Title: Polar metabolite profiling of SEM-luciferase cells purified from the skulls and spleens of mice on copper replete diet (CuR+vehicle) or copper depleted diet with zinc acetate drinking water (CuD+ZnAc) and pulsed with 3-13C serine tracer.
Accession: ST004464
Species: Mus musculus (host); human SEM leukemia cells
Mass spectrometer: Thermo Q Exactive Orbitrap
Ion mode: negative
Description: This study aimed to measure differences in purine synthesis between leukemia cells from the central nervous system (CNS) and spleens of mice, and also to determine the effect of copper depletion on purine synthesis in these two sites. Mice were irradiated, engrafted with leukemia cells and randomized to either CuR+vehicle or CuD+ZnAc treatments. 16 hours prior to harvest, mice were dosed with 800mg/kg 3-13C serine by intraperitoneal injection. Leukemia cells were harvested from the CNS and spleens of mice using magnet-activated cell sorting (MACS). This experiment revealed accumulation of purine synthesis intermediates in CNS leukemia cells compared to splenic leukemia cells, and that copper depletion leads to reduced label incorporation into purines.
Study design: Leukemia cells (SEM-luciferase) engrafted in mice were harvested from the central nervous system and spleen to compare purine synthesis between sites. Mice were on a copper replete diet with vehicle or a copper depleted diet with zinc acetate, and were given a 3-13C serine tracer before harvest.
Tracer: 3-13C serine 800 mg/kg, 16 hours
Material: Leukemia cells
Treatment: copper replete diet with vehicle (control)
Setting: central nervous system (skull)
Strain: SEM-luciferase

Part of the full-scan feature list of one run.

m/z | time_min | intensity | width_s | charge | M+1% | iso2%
304.984 | 9.83 | 2.2e5 | 15 | - | - | -
324.051 | 9.83 | 2.0e5 | 9 | - | - | -
390.902 | 9.85 | 1.7e6 | 10 | - | - | -
103.004 | 9.85 | 1.4e6 | 16 | - | - | -
178.941 | 9.85 | 1.0e6 | 13 | - | - | -
629.900 | 9.85 | 7.7e5 | 9 | - | - | -
134.944 | 9.85 | 7.2e5 | 20 | - | - | -
254.914 | 9.85 | 5.8e5 | 24 | - | - | -
421.027 | 9.85 | 5.8e5 | 14 | - | - | -
475.991 | 9.85 | 5.4e5 | 13 | - | - | -
494.939 | 9.85 | 4.9e5 | 20 | - | - | -
378.014 | 9.85 | 4.6e5 | 16 | - | - | -
330.880 | 9.85 | 4.4e5 | 11 | - | - | -
176.944 | 9.85 | 4.0e5 | 9 | - | - | -
198.005 | 9.85 | 3.4e5 | 13 | - | - | -
236.903 | 9.85 | 2.9e5 | 21 | - | - | -
412.884 | 9.87 | 1.8e6 | 15 | - | - | -
132.947 | 9.87 | 1.8e6 | 16 | - | - | -
198.918 | 9.87 | 1.5e6 | 22 | - | - | -
196.951 | 9.87 | 1.0e6 | 14 | - | - | -
525.944 | 9.87 | 5.4e5 | 15 | - | - | -
232.903 | 9.87 | 5.2e5 | 15 | - | - | -
261.110 | 9.89 | 7.4e5 | 13 | - | - | -
518.000 | 9.89 | 3.9e5 | 10 | - | - | -
268.984 | 9.89 | 3.1e5 | 10 | - | - | -
423.163 | 9.89 | 3.0e5 | 20 | - | - | -
214.049 | 9.89 | 2.9e5 | 12 | - | - | -
314.906 | 9.91 | 3.4e6 | 16 | - | - | -
492.944 | 9.91 | 3.2e6 | 20 | 1 | 21 | -
280.037 | 9.91 | 1.3e6 | 24 | - | - | -
270.987 | 9.91 | 1.0e6 | 26 | - | - | -
175.018 | 9.91 | 6.8e5 | 35 | - | - | -
307.990 | 9.91 | 6.5e5 | 21 | - | - | -
334.881 | 9.91 | 5.7e5 | 13 | - | - | -
84.009 | 9.91 | 4.5e5 | 37 | - | - | -
370.980 | 9.91 | 3.8e5 | 13 | - | - | -
275.014 | 9.91 | 3.7e5 | 32 | - | - | -
129.056 | 9.91 | 2.5e5 | 18 | - | - | -
510.860 | 9.91 | 2.4e5 | 8 | - | - | -
366.041 | 9.91 | 2.4e5 | 8 | - | - | -
296.984 | 9.91 | 2.3e5 | 12 | - | - | -
377.018 | 9.93 | 2.3e6 | 12 | - | - | -
197.997 | 9.93 | 1.1e6 | 36 | - | - | -
395.029 | 9.93 | 1.1e6 | 13 | - | - | -
481.987 | 9.93 | 8.5e5 | 15 | - | - | -
253.051 | 9.93 | 3.9e5 | 16 | - | - | -
276.988 | 9.93 | 3.2e5 | 56 | - | - | -
145.062 | 9.93 | 2.8e5 | 29 | - | - | -
225.041 | 9.93 | 2.7e5 | 9 | - | - | -
366.069 | 9.93 | 2.6e5 | 13 | - | - | -
229.036 | 9.93 | 2.6e5 | 8 | - | - | -
131.083 | 9.93 | 2.0e5 | 15 | - | - | -
96.973 | 9.95 | 1.1e6 | 9 | - | - | -
376.022 | 9.95 | 5.8e5 | 15 | - | - | -
154.004 | 9.95 | 5.1e5 | 8 | - | - | -
357.001 | 9.95 | 5.0e5 | 16 | - | - | -
293.052 | 9.95 | 4.8e5 | 32 | - | - | -
421.041 | 9.95 | 3.4e5 | 24 | - | - | -
303.096 | 9.95 | 3.3e5 | 13 | - | - | -
228.063 | 9.95 | 2.9e5 | 12 | - | - | -
189.041 | 9.95 | 2.0e5 | 9 | - | - | -
259.023 | 9.96 | 2.2e6 | 14 | - | - | -
393.013 | 9.96 | 1.8e6 | 12 | - | - | -
177.005 | 9.96 | 7.2e5 | 18 | - | - | -
133.009 | 9.98 | 1.8e6 | 13 | - | - | -
401.017 | 9.98 | 1.5e6 | 16 | 1 | 20 | -
334.032 | 9.98 | 1.0e6 | 16 | 1 | 30 | -
222.063 | 9.98 | 8.6e5 | 17 | - | - | -
125.025 | 9.98 | 6.8e5 | 29 | - | - | -
392.017 | 9.98 | 4.5e5 | 16 | - | - | -
259.047 | 9.98 | 4.5e5 | 48 | - | - | -
289.030 | 9.98 | 4.2e5 | 67 | - | - | -
154.051 | 9.98 | 4.0e5 | 20 | - | - | -
130.088 | 9.98 | 3.2e5 | 13 | - | - | -
284.269 | 9.98 | 2.7e5 | 76 | - | - | -
136.022 | 9.98 | 2.5e5 | 12 | - | - | -
277.034 | 10.00 | 1.4e6 | 14 | - | - | -
118.952 | 10.00 | 1.0e6 | 31 | - | - | -
215.033 | 10.00 | 7.0e5 | 13 | - | - | -
352.042 | 10.00 | 6.4e5 | 13 | - | - | -
407.085 | 10.00 | 4.2e5 | 44 | - | - | -
136.963 | 10.00 | 3.5e5 | 26 | - | - | -
394.033 | 10.00 | 2.8e5 | 7 | - | - | -
164.072 | 10.00 | 2.2e5 | 12 | - | - | -
319.013 | 10.02 | 3.7e6 | 10 | 1 | 11 | -
161.046 | 10.02 | 2.6e6 | 20 | 1 | 12 | -
230.992 | 10.02 | 1.2e6 | 9 | - | - | -
132.973 | 10.02 | 8.2e5 | 8 | - | - | -
299.016 | 10.02 | 6.8e5 | 15 | - | - | -
96.974 | 10.02 | 5.0e5 | 22 | - | - | -
336.063 | 10.02 | 4.8e5 | 12 | - | - | -
351.028 | 10.02 | 4.7e5 | 25 | - | - | -
175.019 | 10.02 | 4.6e5 | 20 | - | - | -
320.076 | 10.02 | 4.3e5 | 12 | - | - | -
238.978 | 10.02 | 3.5e5 | 14 | - | - | -
423.080 | 10.02 | 3.0e5 | 13 | - | - | -
481.066 | 10.02 | 2.5e5 | 20 | - | - | -
482.989 | 10.02 | 2.5e5 | 8 | - | - | -
321.028 | 10.02 | 2.1e5 | 12 | - | - | -
332.032 | 10.04 | 2.4e6 | 15 | - | - | -
318.016 | 10.04 | 1.3e6 | 10 | - | - | -
133.023 | 10.04 | 6.7e5 | 9 | - | - | -
274.142 | 10.04 | 4.3e5 | 14 | - | - | -
125.901 | 10.04 | 3.1e5 | 9 | - | - | -
235.046 | 10.04 | 3.0e5 | 22 | - | - | -
135.971 | 10.04 | 3.0e5 | 30 | - | - | -
394.017 | 10.04 | 2.6e5 | 10 | - | - | -
350.043 | 10.06 | 1.1e6 | 13 | - | - | -
141.020 | 10.06 | 6.8e5 | 24 | - | - | -
441.071 | 10.06 | 3.6e5 | 12 | - | - | -
269.213 | 10.06 | 3.5e5 | 62 | - | - | -
201.039 | 10.06 | 2.8e5 | 21 | - | - | -
304.038 | 10.06 | 2.7e5 | 16 | - | - | -
348.027 | 10.08 | 3.6e6 | 23 | - | - | -
71.014 | 10.08 | 2.2e6 | 15 | - | - | -
305.033 | 10.08 | 1.2e6 | 14 | - | - | -
309.047 | 10.08 | 9.3e5 | 17 | - | - | -
239.078 | 10.08 | 8.6e5 | 16 | - | - | -
226.182 | 10.08 | 3.7e5 | 18 | - | - | -
109.041 | 10.08 | 3.5e5 | 25 | - | - | -
119.017 | 10.08 | 3.5e5 | 12 | - | - | -
465.071 | 10.08 | 3.4e5 | 13 | - | - | -
172.002 | 10.08 | 3.2e5 | 23 | - | - | -
231.099 | 10.08 | 2.9e5 | 8 | - | - | -
171.140 | 10.08 | 2.8e5 | 17 | - | - | -
143.035 | 10.08 | 2.5e5 | 16 | - | - | -
149.046 | 10.08 | 2.5e5 | 10 | - | - | -
112.004 | 10.08 | 1.9e5 | 12 | - | - | -
80.965 | 10.10 | 2.5e6 | 20 | - | - | -
221.061 | 10.10 | 1.8e6 | 17 | - | - | -
174.013 | 10.10 | 9.8e5 | 22 | - | - | -
252.974 | 10.10 | 8.9e5 | 13 | - | - | -
461.059 | 10.10 | 5.9e5 | 17 | - | - | -
159.011 | 10.10 | 4.8e5 | 14 | - | - | -
225.062 | 10.10 | 4.8e5 | 12 | - | - | -
662.993 | 10.10 | 3.4e5 | 14 | - | - | -
199.025 | 10.10 | 2.8e5 | 9 | - | - | -
327.182 | 10.10 | 2.8e5 | 20 | - | - | -
140.018 | 10.10 | 2.8e5 | 10 | - | - | -
782.032 | 10.10 | 2.6e5 | 8 | - | - | -
275.945 | 10.10 | 2.5e5 | 9 | - | - | -
170.994 | 10.12 | 2.7e6 | 14 | - | - | -
308.993 | 10.12 | 4.9e5 | 13 | - | - | -
323.063 | 10.14 | 2.8e6 | 35 | 1 | 19 | -
197.984 | 10.14 | 2.5e6 | 10 | - | - | -
303.037 | 10.14 | 1.5e6 | 25 | - | - | -
316.037 | 10.14 | 9.9e5 | 14 | - | - | -
641.010 | 10.14 | 6.4e5 | 12 | - | - | -
373.024 | 10.14 | 3.7e5 | 10 | - | - | -
314.021 | 10.14 | 3.4e5 | 12 | - | - | -
294.985 | 10.14 | 3.1e5 | 28 | - | - | -
154.995 | 10.14 | 2.7e5 | 6 | - | - | -
391.090 | 10.14 | 2.6e5 | 14 | - | - | -
229.036 | 10.14 | 2.2e5 | 12 | - | - | -
307.032 | 10.16 | 1.3e6 | 16 | - | - | -
315.018 | 10.16 | 1.2e6 | 14 | - | - | -
543.032 | 10.16 | 1.0e6 | 12 | - | - | -
382.552 | 10.16 | 6.5e5 | 15 | - | - | -
565.015 | 10.16 | 5.9e5 | 14 | - | - | -
213.041 | 10.16 | 4.6e5 | 15 | - | - | -
154.051 | 10.16 | 4.1e5 | 3 | - | - | -
738.988 | 10.16 | 3.3e5 | 10 | - | - | -
116.072 | 10.16 | 3.2e5 | 59 | - | - | -
209.057 | 10.16 | 2.6e5 | 14 | - | - | -
365.038 | 10.18 | 1.9e6 | 26 | 1 | 19 | -
222.023 | 10.18 | 4.4e5 | 12 | - | - | -
263.041 | 10.18 | 3.5e5 | 12 | - | - | -
432.560 | 10.18 | 3.2e5 | 10 | - | - | -
684.054 | 10.18 | 2.9e5 | 13 | - | - | -
380.053 | 10.18 | 2.6e5 | 15 | - | - | -
866.130 | 10.18 | 2.3e5 | 6 | - | - | -
266.969 | 10.18 | 2.3e5 | 7 | - | - | -
564.966 | 10.19 | 7.9e5 | 10 | - | - | -
629.139 | 10.19 | 5.9e5 | 13 | - | - | -
493.066 | 10.19 | 5.2e5 | 8 | - | - | -
257.031 | 10.19 | 4.4e5 | 15 | - | - | -
203.068 | 10.19 | 4.3e5 | 15 | - | - | -
343.009 | 10.19 | 3.7e5 | 7 | - | - | -
195.030 | 10.19 | 3.2e5 | 31 | - | - | -
167.989 | 10.19 | 3.1e5 | 24 | - | - | -
568.985 | 10.19 | 2.8e5 | 22 | - | - | -
107.996 | 10.19 | 2.2e5 | 9 | - | - | -
224.057 | 10.19 | 1.7e5 | 9 | - | - | -
467.037 | 10.21 | 8.2e5 | 13 | - | - | -
361.020 | 10.21 | 7.2e5 | 13 | - | - | -
380.066 | 10.21 | 5.7e5 | 21 | - | - | -
277.038 | 10.21 | 4.4e5 | 15 | - | - | -
207.030 | 10.21 | 3.0e5 | 48 | - | - | -
379.070 | 10.21 | 2.5e5 | 26 | - | - | -
156.013 | 10.21 | 2.1e5 | 7 | - | - | -
197.978 | 10.23 | 1.4e6 | 22 | - | - | -
427.967 | 10.23 | 1.2e6 | 20 | - | - | -
386.018 | 10.23 | 9.6e5 | 13 | - | - | -
222.485 | 10.23 | 4.7e5 | 13 | - | - | -
389.018 | 10.23 | 4.5e5 | 18 | - | - | -
152.996 | 10.23 | 3.2e5 | 32 | - | - | -
511.076 | 10.25 | 2.3e5 | 16 | - | - | -
135.024 | 10.27 | 7.5e5 | 7 | - | - | -
249.062 | 10.27 | 5.9e5 | 17 | - | - | -
952.055 | 10.27 | 5.1e5 | 9 | - | - | -
